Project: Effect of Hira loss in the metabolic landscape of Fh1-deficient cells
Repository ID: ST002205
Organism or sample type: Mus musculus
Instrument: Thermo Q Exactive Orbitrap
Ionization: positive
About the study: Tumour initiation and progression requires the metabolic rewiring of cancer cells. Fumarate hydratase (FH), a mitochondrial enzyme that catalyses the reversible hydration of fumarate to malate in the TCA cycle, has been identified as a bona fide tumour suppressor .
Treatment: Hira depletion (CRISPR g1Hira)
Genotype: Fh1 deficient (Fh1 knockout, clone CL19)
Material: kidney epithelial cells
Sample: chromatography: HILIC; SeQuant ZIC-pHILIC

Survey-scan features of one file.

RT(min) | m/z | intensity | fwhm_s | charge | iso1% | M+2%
16.88 | 712.793 | 3.1e5 | 8 | - | - | -
16.88 | 714.739 | 2.2e5 | 6 | - | - | -
16.90 | 670.802 | 2.2e6 | 8 | - | - | -
16.90 | 586.820 | 2.0e6 | 9 | 1 | 11 | -
16.90 | 502.812 | 2.0e6 | 9 | - | - | -
16.90 | 732.803 | 2.0e6 | 9 | 1 | 15 | -
16.90 | 568.784 | 2.0e6 | 8 | - | - | -
16.90 | 524.820 | 1.7e6 | 9 | - | - | -
16.90 | 816.785 | 1.7e6 | 8 | 1 | 16 | -
16.90 | 710.821 | 1.4e6 | 8 | - | - | -
16.90 | 608.802 | 1.3e6 | 8 | - | - | -
16.90 | 330.876 | 1.3e6 | 9 | - | - | -
16.90 | 754.784 | 1.2e6 | 7 | - | - | -
16.90 | 546.803 | 1.1e6 | 8 | - | - | -
16.90 | 692.784 | 1.1e6 | 8 | - | - | -
16.90 | 630.784 | 1.0e6 | 7 | - | - | -
16.90 | 374.866 | 8.6e5 | 9 | - | - | -
16.90 | 652.766 | 8.3e5 | 7 | - | - | -
16.90 | 608.776 | 8.1e5 | 8 | - | - | -
16.90 | 736.749 | 5.3e5 | 7 | - | - | -
16.90 | 651.825 | 4.8e5 | 7 | - | - | -
16.90 | 776.767 | 4.8e5 | 7 | - | - | -
16.90 | 798.748 | 4.7e5 | 7 | - | - | -
16.90 | 785.784 | 3.7e5 | 5 | - | - | -
16.90 | 690.721 | 3.2e5 | 7 | - | - | -
16.90 | 878.784 | 3.1e5 | 6 | - | - | -
16.90 | 650.820 | 2.8e5 | 6 | - | - | -
16.90 | 752.721 | 2.3e5 | 8 | - | - | -
16.90 | 869.766 | 2.2e5 | 5 | - | - | -
16.92 | 228.007 | 1.9e6 | 11 | - | - | -
16.92 | 626.839 | 1.5e6 | 8 | - | - | -
16.92 | 584.757 | 8.7e5 | 7 | - | - | -
16.92 | 708.758 | 7.0e5 | 7 | - | - | -
16.92 | 832.758 | 6.8e5 | 8 | - | - | -
16.92 | 770.758 | 5.7e5 | 7 | - | - | -
16.92 | 726.793 | 5.6e5 | 10 | - | - | -
16.92 | 646.758 | 5.3e5 | 8 | - | - | -
16.92 | 668.739 | 4.1e5 | 7 | - | - | -
16.92 | 835.761 | 3.4e5 | 5 | - | - | -
16.92 | 452.815 | 3.2e5 | 6 | - | - | -
